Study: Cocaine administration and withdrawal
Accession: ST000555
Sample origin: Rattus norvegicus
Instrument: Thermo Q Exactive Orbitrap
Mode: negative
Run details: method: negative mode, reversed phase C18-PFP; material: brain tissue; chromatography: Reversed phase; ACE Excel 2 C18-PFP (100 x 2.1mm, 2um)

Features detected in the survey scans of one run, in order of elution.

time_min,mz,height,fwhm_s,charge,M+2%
2.93,443.8,1.4e5,2,-,-
2.93,736.0,1.1e5,2,1,-
2.94,360.1,6.9e5,4,1,-
2.94,245.1,3.8e5,2,1,2
2.94,605.9,2.1e5,2,1,-
2.94,608.0,9.9e4,2,-,-
2.94,537.1,8.3e4,2,1,12
2.94,491.0,7.7e4,2,1,8
2.94,898.0,6.5e4,2,1,-
2.94,783.4,6.5e4,2,1,16
2.95,362.1,2.3e5,4,1,3
2.95,720.9,3.7e5,3,1,-
2.95,722.9,2.6e5,3,1,25
2.96,743.1,5.9e4,4,1,-
2.96,745.2,4.7e4,4,1,-
3.01,735.9,9.4e4,2,1,-
3.01,737.9,4.1e4,2,-,-
3.02,255.1,6.9e5,2,1,2
3.02,751.0,2.4e5,2,1,23
3.02,375.2,5.3e4,2,1,-
3.02,528.3,8.4e4,2,1,7
3.02,350.1,5.5e4,2,1,8
3.02,726.1,4.1e4,2,1,18
3.03,471.2,4.6e4,2,1,-
3.09,265.1,5.7e5,2,1,5
3.09,530.9,1.4e5,1,1,13
3.10,293.1,1.5e5,2,1,7
3.13,226.0,1.1e5,2,1,-
3.14,998.8,4.1e4,2,1,-
3.14,511.0,4.0e4,3,1,-
3.15,242.0,8.0e5,2,1,-
3.15,244.0,7.4e5,3,1,1
3.15,486.8,2.7e5,2,1,-
3.15,484.8,1.5e5,2,-,-
3.15,488.8,1.3e5,2,1,5
3.15,486.1,8.8e4,2,-,-
3.15,509.0,7.7e4,3,1,-
3.15,507.0,4.3e4,2,1,-
3.15,528.3,3.6e5,2,1,5
3.28,337.1,1.1e5,2,1,5
3.39,431.1,5.2e4,2,1,8
3.46,895.0,2.6e5,2,1,-
3.46,895.7,2.4e5,3,-,-
3.46,596.5,6.3e4,2,1,-
3.46,936.4,4.6e4,1,1,-
3.50,329.2,6.7e4,2,1,5
3.52,964.9,4.1e4,3,-,-
3.53,723.3,1.8e5,2,1,-
3.53,964.4,5.6e4,2,1,-
3.53,578.5,4.0e4,2,-,-
3.54,774.2,1.1e5,3,1,1
3.58,748.2,4.9e4,3,1,-
3.60,798.8,3.9e4,2,1,-
3.62,451.4,1.3e5,2,1,5
3.62,513.1,1.1e5,2,1,9
3.70,933.8,4.9e4,3,1,-
3.72,726.7,4.6e4,2,1,22
3.75,997.8,5.5e4,3,1,-
3.75,257.2,5.4e4,2,1,-
3.80,973.7,4.7e4,3,1,-
3.81,969.4,4.0e4,3,1,15
3.82,614.9,5.1e4,2,1,-
3.82,869.5,4.8e4,2,1,-
3.83,457.2,1.2e5,2,1,8
3.84,665.8,6.4e4,2,1,-
3.86,987.8,6.8e4,2,1,-
3.92,597.0,1.7e5,2,1,-
3.92,796.1,6.6e4,2,-,-
3.92,269.1,5.1e4,2,1,7
3.93,647.8,5.3e4,2,-,-
3.96,680.2,6.2e4,3,1,-
3.96,907.2,3.9e4,3,1,-
3.96,980.8,5.6e4,4,1,-
4.08,158.2,2.5e6,2,1,1
4.08,355.2,1.1e5,2,1,6
4.08,157.2,3.6e5,2,-,-
4.08,156.2,6.4e4,3,-,-
4.11,487.3,1.1e6,2,1,5
4.11,243.3,3.0e5,2,1,-
4.11,509.3,1.3e5,2,1,7
4.11,975.5,1.1e5,2,1,16
4.11,997.4,7.6e4,2,-,-
4.12,444.3,5.5e4,2,1,-
4.14,283.2,2.5e5,2,1,3
4.14,594.3,4.1e4,2,1,22
4.17,444.3,1.1e5,2,1,-
4.18,393.2,1.4e5,2,1,9
4.22,446.4,4.8e4,2,1,6
4.26,395.3,6.9e4,2,1,9
4.31,549.5,4.3e4,2,1,13
4.40,285.2,5.5e5,2,1,3
4.40,142.2,5.1e4,2,-,-
4.40,307.3,4.0e4,2,1,-
4.42,395.3,3.9e4,3,1,-
4.46,309.3,1.0e5,2,1,6
4.46,471.3,7.4e4,2,1,-
4.46,444.3,7.2e4,2,1,-
4.52,471.3,9.7e4,2,1,6
4.53,333.2,2.0e5,2,1,4
4.56,341.2,3.9e4,2,1,-
4.61,157.1,6.2e4,2,-,-
4.62,335.2,1.2e5,2,1,7
4.63,239.2,4.5e4,2,1,-
4.65,293.2,5.5e5,2,1,3
4.65,376.9,4.9e4,2,1,-
4.65,587.0,4.0e4,2,1,13
4.67,311.3,1.1e6,2,1,2
4.67,155.2,1.1e5,2,-,-
4.67,333.2,1.0e5,2,1,-
4.68,243.1,2.4e5,2,1,3
4.70,305.1,7.9e4,2,1,-
4.71,335.2,5.8e4,2,1,-
4.74,422.3,7.9e4,2,1,-
4.80,359.3,3.9e4,2,1,-
4.81,382.0,7.3e4,2,1,21
4.81,380.0,1.1e5,2,1,-
4.81,374.3,3.9e4,2,1,-
4.82,422.3,1.4e5,2,1,10
4.86,999.8,6.2e4,2,-,-
4.87,313.3,3.4e5,2,1,3
4.87,541.4,1.8e5,2,1,12
4.87,277.3,7.0e4,2,-,-
4.88,361.2,9.4e4,2,1,5
4.89,397.3,6.1e4,2,1,-
4.90,190.2,6.4e6,2,1,1
4.91,189.4,1.5e6,2,-,-
4.91,241.2,4.3e5,3,1,4
4.91,188.4,1.6e5,2,-,-
4.93,297.1,5.3e4,2,1,13
4.93,171.1,5.3e4,2,1,-
4.94,376.3,4.6e4,2,1,-
4.95,422.2,1.3e5,2,1,11
4.99,514.4,1.2e5,1,1,10
4.99,497.2,4.4e4,3,1,-
4.99,422.3,4.5e4,2,-,-
5.01,379.3,3.1e6,2,1,7
5.01,781.4,2.3e5,2,1,17
5.01,759.0,2.0e5,2,1,17
5.01,243.2,1.8e5,2,1,-
5.01,401.2,5.7e4,2,1,16
5.01,445.2,4.2e4,3,1,-
5.01,444.4,4.1e4,2,-,-
5.01,241.2,2.6e5,2,1,-
5.01,810.5,3.8e4,1,1,27
5.02,407.4,7.6e5,2,1,4
5.02,491.0,7.6e4,2,1,-
5.02,837.6,6.2e4,2,1,19
5.02,815.5,4.0e4,2,1,-
5.04,223.2,7.4e4,2,1,-
5.04,279.2,4.9e4,2,-,-
5.04,316.2,4.6e4,4,-,-
5.04,267.2,4.4e4,2,-,-
5.04,285.0,4.1e4,2,1,-
5.05,243.2,9.0e5,2,1,2
5.06,293.3,4.5e4,7,1,-
5.07,221.2,1.8e6,2,1,-
5.07,269.2,2.8e5,5,1,-
5.08,277.1,5.1e5,2,1,-
5.08,197.1,1.3e5,2,1,-
5.08,255.3,1.3e5,2,1,-
5.08,327.3,6.9e4,2,1,-
5.08,194.1,4.3e4,2,-,-
5.10,249.2,2.6e5,2,1,6
5.13,241.2,1.6e5,2,1,-
5.13,659.3,1.4e5,2,1,-
5.13,681.4,6.3e4,2,1,-
5.13,317.2,2.9e5,2,1,-
5.14,635.3,8.9e5,2,1,7
5.14,271.2,4.0e5,3,1,3
5.14,295.2,2.4e5,3,1,-
5.14,657.3,2.1e5,2,1,-
5.15,267.2,6.2e4,2,-,-
5.15,457.4,3.9e4,2,1,-
5.16,223.2,2.1e6,2,1,2
5.16,391.4,1.2e5,2,1,-
5.17,247.2,1.0e7,2,1,2
5.17,363.3,6.7e5,2,1,9
5.17,211.2,2.1e5,2,1,-
5.17,494.8,1.8e5,2,1,-
5.17,428.9,6.2e4,2,-,-
5.17,470.7,4.4e4,2,-,-
5.17,402.2,3.9e4,2,-,-
5.17,199.2,1.1e6,2,1,1
5.18,661.3,5.4e5,2,1,7
5.18,683.3,1.8e5,2,1,-
5.18,330.3,9.1e4,2,-,-
5.19,285.3,4.4e4,2,-,-
5.21,397.2,5.3e4,3,-,-
5.22,265.2,8.8e4,2,-,-
5.22,261.2,5.9e4,2,1,-
5.23,225.2,5.3e6,2,1,2
5.24,297.2,5.8e5,2,1,-
5.24,294.7,1.2e5,2,-,-
5.24,663.3,4.8e4,2,1,-
5.24,286.3,4.1e4,2,-,-
5.24,249.2,1.1e7,2,1,2
5.24,498.9,1.6e5,2,-,-
5.24,498.4,9.5e4,2,-,-
5.24,273.2,9.5e4,2,1,-
5.24,501.2,6.4e4,2,1,-
